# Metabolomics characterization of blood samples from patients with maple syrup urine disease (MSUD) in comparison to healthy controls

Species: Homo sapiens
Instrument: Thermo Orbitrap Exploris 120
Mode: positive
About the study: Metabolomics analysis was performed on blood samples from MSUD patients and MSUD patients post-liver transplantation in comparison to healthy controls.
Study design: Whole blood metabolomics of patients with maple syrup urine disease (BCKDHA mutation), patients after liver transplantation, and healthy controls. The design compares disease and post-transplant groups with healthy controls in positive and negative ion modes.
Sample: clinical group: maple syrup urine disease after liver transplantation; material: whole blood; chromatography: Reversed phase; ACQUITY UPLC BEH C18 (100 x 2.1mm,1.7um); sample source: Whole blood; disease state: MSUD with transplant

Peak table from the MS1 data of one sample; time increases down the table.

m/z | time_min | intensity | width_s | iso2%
118.9428 | 0.04 | 1.0e6 | 1 | -
142.9592 | 0.06 | 1.7e5 | 5 | -
116.9475 | 0.06 | 1.4e5 | 6 | -
134.9580 | 0.06 | 1.3e5 | 4 | -
164.9481 | 0.07 | 8.0e5 | 6 | -
113.9639 | 0.07 | 7.1e5 | 5 | -
146.9376 | 0.07 | 3.9e5 | 4 | -
90.9478 | 0.07 | 1.7e5 | 4 | -
347.0179 | 0.07 | 1.6e5 | 8 | -
287.8889 | 0.07 | 1.4e5 | 3 | -
139.9634 | 0.07 | 5.1e5 | 4 | -
157.9739 | 0.07 | 3.1e5 | 5 | -
200.0005 | 0.07 | 1.4e5 | 5 | -
361.9124 | 0.07 | 1.4e5 | 5 | -
155.9745 | 0.07 | 2.2e5 | 7 | -
131.9744 | 0.07 | 2.1e5 | 5 | -
87.0806 | 0.11 | 1.6e6 | 2 | -
87.0806 | 0.14 | 1.5e6 | 1 | -
161.9696 | 0.18 | 1.1e6 | 5 | -
143.9591 | 0.19 | 6.4e5 | 5 | -
200.9724 | 0.20 | 1.5e6 | 2 | -
163.9650 | 0.20 | 4.8e5 | 14 | -
448.2906 | 0.20 | 2.0e5 | 18 | -
107.9507 | 0.22 | 1.9e5 | 12 | -
130.9666 | 0.22 | 1.4e5 | 12 | -
200.9724 | 0.23 | 1.4e6 | 7 | -
482.8112 | 0.23 | 9.2e5 | 13 | -
156.9660 | 0.23 | 1.3e5 | 15 | -
87.0806 | 0.24 | 1.6e6 | 6 | -
163.9403 | 0.27 | 1.5e6 | 12 | -
186.9562 | 0.27 | 1.0e6 | 11 | -
153.9560 | 0.27 | 9.5e5 | 12 | -
176.9719 | 0.27 | 8.1e5 | 14 | -
181.9508 | 0.27 | 7.8e5 | 12 | -
454.8162 | 0.27 | 5.7e5 | 13 | -
213.9227 | 0.27 | 3.1e5 | 13 | -
114.9717 | 0.27 | 2.4e5 | 12 | -
231.9332 | 0.27 | 2.3e5 | 11 | -
125.9612 | 0.27 | 2.0e5 | 13 | -
426.8212 | 0.27 | 1.9e5 | 13 | -
